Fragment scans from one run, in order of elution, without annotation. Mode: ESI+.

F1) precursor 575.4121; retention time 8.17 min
317.2072 3
353.2350 3
555.3643 2
573.3837 4
575.4122 100

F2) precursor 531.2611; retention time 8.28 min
132.9854 1
140.0676 1
147.1173 1
181.0834 1
209.0793 1
252.1573 1
287.1616 1
307.1882 1
319.1175 1
361.2317 4
362.2402 1
529.3496 2
531.2613 100

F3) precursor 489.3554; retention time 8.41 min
109.1000 3
131.0900 3
135.1141 6
153.1230 6
215.1778 4
263.0445 15
264.0514 3
319.1081 28
320.1171 8
343.2626 4
371.2516 3
375.1716 31
376.1749 10
377.1776 3
431.2352 6
451.2968 3
487.3421 15
489.3542 100

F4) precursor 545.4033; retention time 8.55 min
361.2380 3
485.2522 4
509.3221 5
511.3298 5
543.3196 3
543.4026 9
545.4029 100

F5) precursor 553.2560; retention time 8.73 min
298.3455 5
311.2917 2
419.1888 3
420.1835 3
550.6292 100
551.3528 3
551.6336 53
553.2558 89

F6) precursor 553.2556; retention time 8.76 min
298.3477 4
361.2326 11
419.1817 5
420.1866 2
550.6278 100
551.3599 2
551.6329 39
553.2568 56

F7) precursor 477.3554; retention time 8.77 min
105.0673 5
109.1011 6
251.0467 13
307.1115 8
416.3668 5
474.3379 7
475.3306 7
477.3525 100

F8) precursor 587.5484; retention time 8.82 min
123.0396 5
173.1301 5
311.2912 6
584.3928 5
585.4154 22
587.5493 100

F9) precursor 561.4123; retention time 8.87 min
247.1617 2
281.2903 3
282.2798 11
310.3096 13
311.3103 2
327.3370 4
337.2297 6
339.2441 3
361.2322 3
525.3477 3
543.4011 2
559.3335 5
559.3972 30
559.5225 4
561.4112 100

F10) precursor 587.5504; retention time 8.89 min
147.1164 3
309.2018 3
531.3071 7
566.3854 4
585.3472 8
587.5493 100

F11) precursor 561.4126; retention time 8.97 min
281.1709 1
282.2773 2
301.2105 12
302.2133 14
303.2166 2
310.3118 1
337.2336 3
338.2366 1
339.2486 2
543.4017 2
544.4060 1
558.3865 1
559.3301 1
559.3987 6
561.4120 100

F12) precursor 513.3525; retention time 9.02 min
147.1123 4
211.0696 5
231.0981 10
239.2355 7
257.2511 6
267.1340 5
268.1344 6
269.1360 5
283.2614 9
365.2104 4
371.2167 6
495.3421 5
511.3309 9
513.3503 100

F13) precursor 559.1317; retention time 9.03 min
123.0403 3
149.0440 3
149.1302 3
151.0339 3
179.1427 3
277.1385 5
281.1729 16
283.1907 3
301.0650 4
339.2479 6
357.0659 7
358.0725 3
440.3138 3
543.4080 6
557.3761 8
557.4570 4
559.1301 100

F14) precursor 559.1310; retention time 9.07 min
95.0832 3
181.0809 2
247.1672 11
277.1432 2
337.2306 3
339.2493 100
340.2528 4
361.2330 6
557.3788 6
557.4511 2
559.1335 12

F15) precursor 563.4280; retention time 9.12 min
247.1654 13
248.1720 2
282.2778 7
310.3102 6
339.2497 100
340.2528 18
341.2558 2
561.4139 4
563.4268 28

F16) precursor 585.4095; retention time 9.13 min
123.0412 3
361.2319 100
362.2339 13
565.3802 4
583.3943 5
585.4047 19

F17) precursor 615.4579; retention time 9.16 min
123.0432 3
184.1726 5
217.1121 3
279.2333 3
283.2568 3
335.1564 2
579.3466 3
612.4313 3
613.2720 2
613.4443 24
615.4598 100

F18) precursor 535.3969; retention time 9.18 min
95.0847 9
123.0400 8
183.1127 5
231.0955 5
253.1434 7
255.1561 100
256.1591 14
493.3328 5
533.2612 7
533.3246 5
533.3760 12
535.3994 18

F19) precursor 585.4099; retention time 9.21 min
287.1586 4
305.1709 4
339.2558 3
361.2317 100
362.2327 17
363.2382 2
567.3937 4
568.4019 2
569.4124 3
583.4019 4
583.5474 6
585.4109 16

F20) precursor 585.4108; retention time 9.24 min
123.0403 4
129.0554 3
165.0492 3
209.0768 4
269.1379 3
287.1590 35
288.1628 7
305.1698 40
306.1735 7
315.2299 3
331.2676 3
361.2330 100
362.2364 14
363.2372 3
567.4016 15
583.3944 11
583.5507 13
585.4081 20

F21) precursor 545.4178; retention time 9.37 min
80.9476 9
83.0862 9
107.0848 8
123.0378 8
191.1816 7
542.3845 16
543.3997 54
545.4149 100

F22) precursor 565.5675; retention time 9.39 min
161.1320 4
184.8864 7
281.2949 18
282.2785 100
283.1913 5
283.2806 25
299.3043 39
300.3072 4
309.3262 21
310.3104 94
311.3152 24
312.3235 5
327.3376 34
328.3378 10
339.2481 14
407.3185 4
563.3736 4
563.4304 46
565.5625 12

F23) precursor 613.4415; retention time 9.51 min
139.1114 20
159.1213 17
165.1256 18
249.1042 21
283.2634 92
284.2670 23
295.1512 21
295.2233 22
329.2350 23
335.2188 62
337.2321 80
339.2455 28
361.2320 60
362.2332 42
610.5759 18
611.3974 44
613.4377 100

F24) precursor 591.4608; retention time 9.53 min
95.0851 4
121.0993 4
137.0542 4
139.1118 4
203.1260 3
207.0984 3
275.1961 3
279.2325 7
309.2026 4
311.2188 23
337.2351 6
339.2499 81
340.2531 14
403.3554 5
559.4691 5
587.5544 3
588.4306 3
588.5520 84
589.4033 3
589.4449 21
589.5535 18
591.4587 100

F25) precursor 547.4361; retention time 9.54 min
123.0392 10
137.0560 9
137.1333 3
165.0528 3
181.0811 6
195.0992 5
209.0767 6
211.0963 5
223.0936 4
235.1297 4
255.1195 3
298.3477 14
331.2621 4
355.1681 4
397.3071 3
433.3295 4
527.4058 6
529.4234 4
544.4035 24
545.2703 5
545.4174 100
547.4305 47

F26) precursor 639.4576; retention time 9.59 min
140.0659 1
197.0789 1
283.2624 2
311.2962 2
323.1965 2
329.2404 1
341.2092 1
357.1982 1
359.2170 12
360.2219 2
361.2324 22
362.2357 4
363.2404 1
619.4288 1
621.4461 4
622.4490 1
636.1507 3
636.4221 1
636.4846 1
637.1429 3
637.4435 8
639.4569 100

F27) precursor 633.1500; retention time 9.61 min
123.0416 2
137.0531 1
193.0799 2
220.1329 2
223.0615 3
225.0484 2
227.0394 2
287.0002 3
299.0609 1
301.0596 3
329.2441 3
355.0710 3
356.0730 2
357.0662 5
359.0277 1
359.0667 1
360.0262 1
431.0919 1
517.3146 1
631.3352 2
631.4437 2
633.1500 100

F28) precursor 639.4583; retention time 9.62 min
95.0835 6
123.0411 8
283.2608 47
284.2661 13
293.1403 11
311.2950 39
312.2917 9
354.1575 5
359.2145 23
361.2343 11
425.1317 8
621.4459 5
636.1518 50
636.4808 6
637.1458 34
637.4308 14
639.4611 100

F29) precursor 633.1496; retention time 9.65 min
181.0782 6
184.8849 10
211.0893 6
283.2608 12
311.2891 10
356.0687 11
357.0655 7
475.3381 5
563.3734 5
597.4079 6
631.4430 11
631.4870 7
633.1475 100

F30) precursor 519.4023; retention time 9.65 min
80.9452 11
139.0754 13
149.1317 13
223.1685 13
239.1618 100
240.1617 13
241.1742 12
270.3147 24
303.2322 18
377.2650 15
487.4048 15
517.3752 43

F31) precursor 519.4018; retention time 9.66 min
83.0881 7
97.1021 7
109.0621 7
109.0992 9
123.0397 10
140.0649 9
239.1605 100
240.1657 10
255.1165 8
270.3146 9
284.8132 7
298.3471 11
303.2304 18
345.2780 7
377.2709 10
459.3495 9
517.3061 8
517.3793 23
519.4000 16

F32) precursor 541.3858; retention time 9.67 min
93.0736 5
123.0411 5
193.0447 5
193.0819 5
223.0935 5
256.2628 14
259.1252 5
261.1428 100
262.1453 11
284.2950 4
311.2942 7
325.2054 14
539.3563 5

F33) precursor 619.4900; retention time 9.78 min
247.9292 4
289.9406 6
311.9475 5
331.9507 11
337.2345 21
339.2505 31
340.2494 7
353.9571 6
373.9733 4
391.9765 5
393.9713 22
413.9781 10
415.9680 16
455.9833 22
457.9842 8
475.9933 23
477.9888 34
540.0059 100
541.0029 9
558.0192 35
617.4758 67
619.4891 77

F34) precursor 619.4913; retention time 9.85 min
184.8855 2
248.9806 2
331.9528 4
337.2343 9
339.2500 88
340.2537 20
341.2533 2
351.9610 2
393.9676 8
395.9620 2
413.9757 5
415.9692 6
455.9886 9
457.9805 2
475.9918 10
477.9884 17
478.9940 2
540.0063 38
541.0073 4
558.0164 10
617.4749 20
619.4901 100

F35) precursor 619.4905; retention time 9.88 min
289.9439 2
290.9299 2
331.9544 4
333.9490 2
337.2325 9
338.2409 2
339.2500 85
340.2540 17
341.2569 4
351.9572 2
373.9618 3
393.9687 6
413.9793 6
415.9710 4
455.9881 5
475.9911 7
477.9880 12
540.0056 30
541.0118 3
558.0158 9
617.4718 17
619.4903 100

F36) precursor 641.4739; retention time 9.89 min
123.0400 3
221.1136 3
283.2621 21
284.8140 5
311.2910 9
325.2108 7
337.1642 3
359.2150 3
361.2326 100
362.2360 24
363.2409 3
459.2540 3
638.6103 10
639.3942 3
639.4509 5
641.4716 56

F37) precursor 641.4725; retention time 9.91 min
181.0789 5
184.8861 5
265.1025 4
283.2648 15
284.8127 10
285.8136 4
302.8261 4
311.2934 12
312.2992 4
325.2118 10
359.2201 5
361.2324 100
362.2358 30
363.2378 7
459.2530 5
638.6041 4
639.3963 4
639.4501 6
641.4760 57

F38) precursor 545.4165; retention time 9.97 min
80.9473 24
123.0427 25
184.8875 31
242.8474 18
265.1761 65
298.3419 29
528.4834 23
543.4115 27
545.4230 100

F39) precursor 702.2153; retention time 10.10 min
149.0431 9
223.0626 24
224.0639 10
225.0412 16
281.0511 14
285.0093 28
286.0091 8
287.0133 6
297.0785 8
299.0628 31
300.0631 15
341.0174 20
355.0693 100
356.0708 42
357.0688 20
359.0268 34
360.0237 13
371.1013 14
372.0991 7
429.0891 18
430.0878 11
431.0868 7

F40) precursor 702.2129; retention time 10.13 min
82.9455 12
91.0573 18
149.0448 15
167.0545 17
223.0586 22
225.0413 16
281.0492 29
285.0084 24
287.0044 13
299.0611 40
301.0525 19
341.0165 26
355.0691 100
356.0679 52
357.0665 26
359.0268 42
371.1013 24
373.0903 12
429.0846 20
430.0894 13
431.0857 13
445.1159 20

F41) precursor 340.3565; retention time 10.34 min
88.0763 5
102.0889 8
184.8874 5
209.0839 6
338.3417 9
340.3560 100

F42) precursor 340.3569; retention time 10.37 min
80.9455 8
88.0783 7
121.0979 5
123.1143 6
140.0668 6
184.8863 8
340.3571 100

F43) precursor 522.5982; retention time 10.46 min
123.0406 4
184.8894 4
190.9001 3
209.0827 3
270.3134 5
277.1414 2
522.5981 100

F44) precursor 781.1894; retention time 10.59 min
167.0563 2
223.0617 2
224.0643 2
266.9973 2
281.0481 4
282.0557 2
284.8111 2
285.0136 2
286.0061 2
299.0608 4
301.0580 4
342.7778 2
355.0690 6
356.0711 6
357.0704 7
359.0268 3
360.0280 2
361.0247 2
362.0297 2
371.1015 2
432.0903 2
781.1882 100

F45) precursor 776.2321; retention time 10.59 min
149.0428 10
223.0619 27
281.0483 20
285.0092 18
286.0109 10
297.0850 10
299.0623 47
300.0616 18
301.0622 9
341.0178 16
355.0686 100
356.0693 38
357.0677 20
359.0266 24
361.0254 10
371.0983 35
372.1026 15
373.0905 10
429.0919 29
430.0892 15
431.0896 10
445.1234 12

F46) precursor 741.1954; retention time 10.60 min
147.0642 16
149.0433 18
167.0556 20
221.0823 14
225.0421 16
227.0417 8
239.0941 21
281.0501 46
283.0502 8
286.8122 8
299.0609 100
300.0599 20
301.0563 12
341.0153 16
342.0202 12
344.9758 7
355.0702 12
356.0695 8
359.0261 39
360.0275 10
361.0224 10
415.0363 21

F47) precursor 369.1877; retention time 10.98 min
80.9467 100
123.0401 99
179.0649 92
253.1017 87
309.1340 96
369.1929 71

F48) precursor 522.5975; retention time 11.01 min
181.0825 10
190.8989 11
209.0779 10
219.0907 4
251.0886 4
279.1598 4
283.1150 5
295.1252 4
353.1763 5
519.3590 5
519.3934 6
522.5977 100

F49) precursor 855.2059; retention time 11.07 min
190.9009 9
225.0449 5
239.1260 7
281.0456 8
282.0501 5
285.0039 6
299.0605 14
301.0641 5
342.0153 10
355.0722 32
356.0678 15
357.0720 20
359.0319 9
360.0262 7
371.0985 12
372.1042 10
373.1013 10
429.0844 6
430.0947 8
431.0900 9
521.2282 6
855.2061 100

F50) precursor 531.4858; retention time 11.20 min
80.9463 2
123.0407 2
137.0566 3
158.9634 2
190.9009 2
195.0953 2
251.1277 2
271.1210 2
303.0829 2
316.7939 2
318.7949 3
336.8086 2
379.8056 2
529.3660 3
529.4149 3
529.4575 3
531.4865 100

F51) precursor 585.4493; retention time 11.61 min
80.9459 9
123.0400 9
137.0522 4
158.9642 4
163.0732 4
184.8893 6
209.0789 9
221.1081 4
235.1342 7
265.1052 4
267.1186 5
525.2780 4
529.3903 7
530.3879 5
583.3340 5
583.4860 5
585.4478 100

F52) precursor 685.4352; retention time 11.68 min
123.0395 8
132.9848 6
181.0815 6
209.0776 11
223.0984 6
231.0590 5
255.1203 6
325.1514 5
683.4268 15
683.5377 7
685.4381 100

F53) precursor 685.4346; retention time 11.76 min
80.9455 4
123.0400 12
147.0029 4
181.0838 6
190.9048 4
255.1192 5
303.1574 4
337.1658 4
351.2090 4
683.4342 12
683.5693 4
685.4368 100

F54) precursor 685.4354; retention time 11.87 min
123.0398 1
193.0796 1
196.1069 1
197.0777 2
221.1123 1
251.1205 1
253.1023 1
295.1562 1
309.1287 1
367.1714 1
381.1878 1
683.4342 3
683.5803 1
685.4360 100

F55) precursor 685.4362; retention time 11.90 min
685.4355 100

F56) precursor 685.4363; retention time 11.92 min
685.4358 100

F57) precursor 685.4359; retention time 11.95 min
685.4361 100

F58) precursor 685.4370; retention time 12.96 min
90.9759 2
123.0402 7
124.0436 3
181.0829 5
216.9243 3
226.9521 4
237.1077 4
271.1106 2
277.1410 3
329.1549 3
367.1721 3
683.3617 5
683.4400 8
683.6084 2
685.4373 100

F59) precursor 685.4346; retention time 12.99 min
107.9684 4
123.0400 4
158.9619 4
181.0824 4
184.8864 3
195.0984 3
197.0755 3
205.0451 4
209.0759 3
226.9510 4
243.9444 4
247.0613 3
261.0745 3
511.2596 3
683.3370 4
683.4432 5
685.4351 100

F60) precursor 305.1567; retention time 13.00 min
167.9908 10
303.1405 25
305.1554 100

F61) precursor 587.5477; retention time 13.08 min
107.9650 2
123.0388 1
175.0318 1
181.0779 1
184.8885 1
196.8629 1
216.9227 1
217.1037 1
235.1290 1
585.3085 1
585.4699 2
587.5489 100

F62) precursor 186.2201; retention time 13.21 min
84.9445 4
98.9605 21
99.9691 4
100.9556 7
102.9550 3
104.9504 3
114.9539 10
115.9609 7
116.9705 100
117.9768 12
118.9659 40
119.9698 6
120.9640 4
126.9658 39
128.9618 14
129.9667 3
130.9517 4
132.9447 2
132.9651 3
148.9604 12
150.9566 6
186.2207 3

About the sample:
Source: Homo sapiens
Acquired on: maXis
Preparation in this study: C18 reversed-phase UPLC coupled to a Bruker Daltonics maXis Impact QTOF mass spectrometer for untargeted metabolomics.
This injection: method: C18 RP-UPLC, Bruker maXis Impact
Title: ONR Fecal match - ONR Plasma match
MassIVE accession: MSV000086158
